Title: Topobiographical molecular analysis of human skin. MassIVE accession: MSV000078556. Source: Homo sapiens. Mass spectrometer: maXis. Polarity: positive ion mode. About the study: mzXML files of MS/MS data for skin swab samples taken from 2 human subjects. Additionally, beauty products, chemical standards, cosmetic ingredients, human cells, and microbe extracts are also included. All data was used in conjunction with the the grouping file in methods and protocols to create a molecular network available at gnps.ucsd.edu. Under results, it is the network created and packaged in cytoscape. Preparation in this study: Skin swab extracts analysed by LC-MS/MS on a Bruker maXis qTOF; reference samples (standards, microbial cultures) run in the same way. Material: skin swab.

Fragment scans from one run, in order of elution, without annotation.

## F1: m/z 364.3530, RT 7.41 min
348.321 [14]
347.315 [63]
318.189 [7]
303.148 [6]
243.102 [9]
197.224 [8]
152.100 [9]
151.096 [100]
133.085 [27]
107.069 [9]

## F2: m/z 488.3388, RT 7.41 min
427.375 [10]
408.369 [13]
393.343 [13]
392.344 [21]
391.339 [100]
302.913 [11]
177.164 [10]
171.116 [10]
123.078 [10]
110.098 [10]

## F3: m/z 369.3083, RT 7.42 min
367.140 [100]
245.070 [20]
219.019 [21]
211.239 [22]
200.056 [21]
191.188 [24]
184.206 [24]
157.104 [31]
133.087 [22]
113.951 [20]

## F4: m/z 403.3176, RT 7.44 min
401.354 [7]
380.205 [6]
365.133 [22]
307.191 [6]
172.140 [15]
171.137 [100]
135.116 [8]
125.104 [6]
109.103 [7]
103.064 [7]

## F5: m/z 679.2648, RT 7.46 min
420.348 [4]
367.138 [10]
366.137 [25]
365.135 [100]
339.120 [4]
338.110 [13]
337.104 [44]
255.234 [4]
126.089 [3]
117.090 [4]

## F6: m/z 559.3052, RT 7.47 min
480.425 [51]
456.357 [32]
455.329 [56]
415.313 [35]
239.077 [40]
227.163 [34]
142.939 [100]
133.084 [44]
124.081 [32]
101.059 [35]

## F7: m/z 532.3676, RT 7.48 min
529.358 [13]
453.397 [18]
452.394 [51]
437.377 [20]
436.371 [43]
435.367 [100]
371.256 [9]
329.305 [8]
222.141 [8]
131.088 [10]

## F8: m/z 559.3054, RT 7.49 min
557.332 [26]
549.354 [29]
455.338 [36]
310.282 [53]
309.278 [100]
243.127 [28]
239.085 [35]
195.055 [25]
177.115 [35]
142.941 [40]

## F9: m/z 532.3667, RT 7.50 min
465.517 [10]
453.391 [14]
452.395 [38]
436.369 [22]
435.367 [100]
365.140 [12]
310.279 [14]
309.281 [17]
265.255 [16]
141.114 [17]

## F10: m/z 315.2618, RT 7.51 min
213.145 [14]
151.063 [9]
150.063 [15]
149.060 [100]
130.054 [7]
129.052 [19]
125.133 [8]
111.048 [11]
105.036 [26]
101.057 [8]

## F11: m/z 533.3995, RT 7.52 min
527.866 [11]
527.829 [11]
527.348 [19]
525.369 [32]
524.872 [34]
457.347 [29]
452.396 [21]
310.277 [28]
309.277 [100]
239.167 [11]

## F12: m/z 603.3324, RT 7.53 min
523.358 [26]
499.363 [31]
485.368 [24]
484.368 [55]
483.368 [54]
366.144 [24]
365.138 [100]
261.112 [24]
239.086 [34]
142.938 [45]

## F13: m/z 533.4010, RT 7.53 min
531.369 [15]
527.857 [18]
527.355 [23]
525.368 [24]
524.864 [38]
457.364 [15]
452.385 [24]
311.290 [12]
310.285 [17]
309.281 [100]

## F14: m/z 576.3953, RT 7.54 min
501.377 [16]
497.424 [42]
496.422 [100]
480.398 [27]
479.394 [61]
365.138 [18]
338.100 [14]
337.105 [34]
283.172 [13]
261.114 [27]

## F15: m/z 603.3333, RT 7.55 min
523.416 [29]
523.363 [27]
499.359 [31]
484.370 [29]
483.366 [37]
366.134 [42]
365.135 [100]
239.088 [25]
195.059 [25]
142.935 [50]

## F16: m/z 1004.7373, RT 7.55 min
684.401 [13]
366.129 [21]
323.296 [14]
311.288 [16]
310.279 [33]
309.278 [100]
123.115 [14]
104.058 [15]
101.005 [14]
99.082 [14]

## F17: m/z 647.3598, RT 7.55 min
567.382 [17]
528.395 [12]
527.390 [32]
386.297 [12]
365.134 [13]
337.103 [100]
327.215 [11]
243.115 [17]
237.068 [14]
174.002 [12]

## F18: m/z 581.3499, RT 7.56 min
523.281 [8]
503.380 [10]
502.379 [32]
501.444 [9]
501.377 [100]
460.110 [8]
365.136 [14]
327.244 [7]
310.283 [11]
283.177 [7]

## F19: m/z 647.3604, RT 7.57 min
528.396 [10]
527.387 [34]
365.130 [14]
347.256 [8]
338.104 [11]
337.103 [100]
265.105 [8]
239.083 [9]
195.059 [7]
142.936 [11]

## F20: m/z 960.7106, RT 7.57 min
944.649 [12]
943.665 [9]
449.918 [7]
407.240 [6]
335.299 [8]
310.281 [27]
309.278 [100]
306.686 [6]
148.113 [8]
97.103 [7]

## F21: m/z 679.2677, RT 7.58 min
676.476 [4]
589.304 [3]
490.529 [4]
385.173 [3]
367.147 [6]
366.212 [4]
366.140 [19]
365.135 [100]
338.107 [19]
337.104 [54]

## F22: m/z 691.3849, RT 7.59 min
683.434 [16]
627.420 [16]
572.418 [33]
571.417 [100]
522.299 [16]
391.275 [24]
366.145 [31]
365.136 [77]
347.255 [16]
279.053 [15]

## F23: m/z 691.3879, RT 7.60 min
590.436 [22]
573.422 [11]
572.422 [31]
571.418 [100]
523.359 [12]
367.138 [11]
365.136 [29]
311.289 [15]
243.123 [13]
239.090 [18]

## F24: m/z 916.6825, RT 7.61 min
789.985 [74]
677.980 [100]
565.960 [53]
563.964 [27]
545.957 [54]
453.952 [30]
321.929 [47]
309.278 [93]
250.908 [25]
247.934 [67]

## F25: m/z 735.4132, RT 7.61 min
697.373 [16]
655.479 [25]
635.466 [30]
634.455 [32]
616.438 [49]
615.448 [100]
365.136 [16]
287.131 [19]
279.116 [17]
180.095 [15]

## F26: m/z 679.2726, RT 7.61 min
406.169 [3]
367.139 [7]
366.140 [19]
365.134 [100]
339.113 [4]
338.111 [10]
337.104 [55]
327.240 [3]
230.070 [3]
122.063 [4]

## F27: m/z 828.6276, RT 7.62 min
825.949 [8]
812.577 [24]
811.570 [27]
582.935 [9]
311.287 [9]
310.282 [20]
309.280 [100]
270.216 [9]
234.156 [9]
131.065 [11]

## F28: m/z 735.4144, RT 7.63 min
635.464 [20]
634.459 [78]
633.458 [17]
616.445 [29]
615.440 [100]
365.136 [19]
338.103 [19]
333.195 [16]
311.209 [17]
239.084 [30]

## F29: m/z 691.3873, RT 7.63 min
611.481 [21]
590.434 [20]
572.417 [28]
571.421 [90]
433.205 [26]
366.137 [19]
365.136 [100]
353.213 [21]
261.106 [23]
235.058 [17]

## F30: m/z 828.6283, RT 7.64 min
825.950 [10]
811.576 [12]
344.176 [11]
311.300 [11]
310.282 [32]
309.277 [100]
272.932 [10]
173.151 [27]
149.134 [11]
115.116 [13]

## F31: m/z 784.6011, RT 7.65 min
781.748 [6]
768.565 [12]
767.551 [12]
629.250 [7]
311.285 [6]
310.282 [43]
309.279 [100]
296.226 [6]
133.111 [6]
124.090 [6]

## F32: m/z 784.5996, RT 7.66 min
768.554 [13]
767.542 [19]
541.957 [7]
441.234 [7]
310.280 [32]
309.279 [100]
267.171 [6]
236.841 [6]
151.111 [6]
123.082 [7]

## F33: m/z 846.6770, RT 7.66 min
552.441 [55]
413.281 [36]
331.202 [71]
313.206 [54]
249.212 [38]
232.192 [51]
231.188 [55]
175.129 [54]
173.155 [100]
123.084 [39]

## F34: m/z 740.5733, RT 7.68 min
738.379 [11]
725.532 [8]
724.535 [20]
723.519 [39]
441.352 [11]
313.176 [8]
310.283 [36]
309.277 [100]
222.146 [6]
177.113 [6]

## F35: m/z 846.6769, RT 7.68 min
844.571 [33]
503.294 [28]
419.236 [26]
290.243 [26]
289.240 [36]
233.180 [26]
231.199 [26]
173.155 [100]
115.074 [41]
98.975 [27]

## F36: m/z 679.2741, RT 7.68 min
391.705 [4]
367.143 [7]
366.140 [26]
365.135 [100]
352.235 [3]
339.106 [5]
338.107 [12]
337.225 [4]
337.103 [67]
165.084 [3]

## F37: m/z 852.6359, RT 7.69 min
848.637 [82]
757.498 [100]
696.175 [71]
541.291 [68]
486.240 [76]
365.140 [76]
339.929 [74]
193.023 [65]
187.154 [68]
181.054 [74]

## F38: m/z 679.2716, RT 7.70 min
477.241 [2]
441.226 [3]
367.140 [3]
366.138 [21]
365.136 [100]
339.107 [2]
338.107 [10]
337.105 [41]
309.277 [3]
243.098 [3]

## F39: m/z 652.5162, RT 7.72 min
649.402 [5]
636.466 [10]
635.478 [15]
608.352 [4]
365.134 [7]
338.107 [28]
337.104 [100]
309.276 [21]
210.142 [4]
121.107 [4]

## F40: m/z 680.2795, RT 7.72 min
678.354 [3]
367.141 [5]
366.138 [23]
365.135 [100]
339.112 [6]
338.107 [18]
337.106 [46]
303.010 [3]
275.144 [3]
221.137 [3]

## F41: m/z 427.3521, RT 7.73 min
425.349 [100]
425.280 [80]
407.353 [64]
377.319 [68]
267.272 [64]
247.204 [59]
245.191 [52]
166.085 [98]
157.089 [52]
134.115 [57]

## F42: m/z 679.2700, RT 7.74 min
535.349 [4]
367.252 [3]
367.141 [6]
366.137 [18]
365.136 [100]
338.110 [12]
337.788 [4]
337.104 [66]
309.247 [4]
300.688 [4]

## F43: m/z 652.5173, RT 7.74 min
635.475 [6]
338.106 [27]
337.105 [100]
310.290 [6]
309.280 [7]
307.143 [4]
191.108 [5]
186.806 [4]
149.065 [5]
132.048 [6]

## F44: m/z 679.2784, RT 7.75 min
367.141 [4]
366.139 [24]
365.134 [100]
338.106 [9]
337.103 [52]
336.171 [3]
281.199 [3]
267.162 [3]
229.151 [3]
223.078 [3]

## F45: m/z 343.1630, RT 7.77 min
340.211 [5]
322.219 [5]
299.258 [7]
253.258 [5]
183.142 [6]
169.039 [5]
164.077 [13]
163.075 [100]
106.036 [17]
105.033 [54]

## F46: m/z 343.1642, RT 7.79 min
255.123 [6]
249.978 [7]
225.111 [6]
191.062 [7]
191.011 [6]
164.077 [28]
163.075 [100]
123.115 [6]
121.107 [6]
105.034 [60]

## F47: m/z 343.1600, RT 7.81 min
299.253 [6]
278.953 [5]
199.180 [5]
173.135 [4]
165.084 [5]
164.078 [13]
163.075 [100]
106.040 [5]
105.033 [35]
91.056 [4]

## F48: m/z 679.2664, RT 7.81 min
420.251 [4]
375.933 [4]
367.140 [11]
366.139 [30]
365.135 [100]
344.154 [3]
338.108 [9]
337.104 [52]
265.167 [4]
147.113 [3]

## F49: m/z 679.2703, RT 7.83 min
378.277 [4]
367.138 [9]
366.142 [24]
365.136 [100]
349.182 [4]
344.981 [4]
338.110 [13]
337.104 [95]
276.190 [4]
217.120 [4]

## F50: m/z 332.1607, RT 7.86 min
308.213 [5]
304.233 [5]
277.176 [5]
187.005 [4]
178.110 [4]
150.062 [18]
149.060 [100]
107.079 [4]
106.036 [5]
105.035 [22]

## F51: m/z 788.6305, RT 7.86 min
773.593 [39]
772.580 [55]
771.576 [100]
357.334 [56]
337.108 [53]
285.208 [37]
233.117 [63]
208.993 [37]
133.092 [37]
117.090 [40]

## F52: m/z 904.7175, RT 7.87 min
887.653 [100]
453.019 [52]
395.330 [52]
309.209 [55]
291.217 [63]
289.239 [68]
231.195 [90]
173.152 [57]
154.096 [50]
115.073 [50]

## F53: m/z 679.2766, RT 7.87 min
663.424 [3]
637.546 [3]
367.141 [8]
366.139 [31]
365.135 [100]
359.233 [4]
338.113 [13]
337.103 [63]
147.011 [4]
132.987 [4]

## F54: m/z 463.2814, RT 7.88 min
385.339 [14]
384.317 [36]
383.311 [100]
359.814 [8]
347.286 [8]
313.275 [8]
173.153 [20]
151.096 [14]
135.989 [8]
100.112 [7]

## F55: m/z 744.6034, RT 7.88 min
728.558 [22]
727.556 [100]
365.129 [30]
356.345 [16]
313.309 [25]
285.037 [15]
281.163 [15]
265.165 [19]
133.087 [15]
118.093 [14]

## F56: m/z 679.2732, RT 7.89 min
677.448 [5]
675.571 [4]
435.377 [3]
367.143 [6]
366.141 [31]
365.137 [100]
362.020 [3]
339.109 [3]
338.108 [14]
337.103 [66]

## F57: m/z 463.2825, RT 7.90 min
385.316 [9]
384.315 [39]
383.312 [100]
315.281 [4]
233.181 [5]
177.093 [5]
173.149 [5]
139.109 [4]
107.974 [5]
97.097 [4]

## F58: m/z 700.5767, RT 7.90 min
685.526 [19]
683.529 [100]
681.570 [19]
639.537 [24]
415.268 [19]
360.177 [19]
357.338 [20]
184.887 [17]
178.114 [17]
177.109 [30]

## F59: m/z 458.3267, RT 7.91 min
441.319 [10]
378.351 [15]
362.335 [20]
361.332 [100]
349.260 [12]
323.251 [10]
299.289 [10]
175.140 [7]
151.095 [31]
141.169 [7]

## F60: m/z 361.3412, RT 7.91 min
344.313 [2]
302.014 [2]
273.218 [3]
165.077 [2]
164.078 [19]
163.075 [100]
145.029 [2]
133.090 [2]
106.038 [3]
105.033 [22]
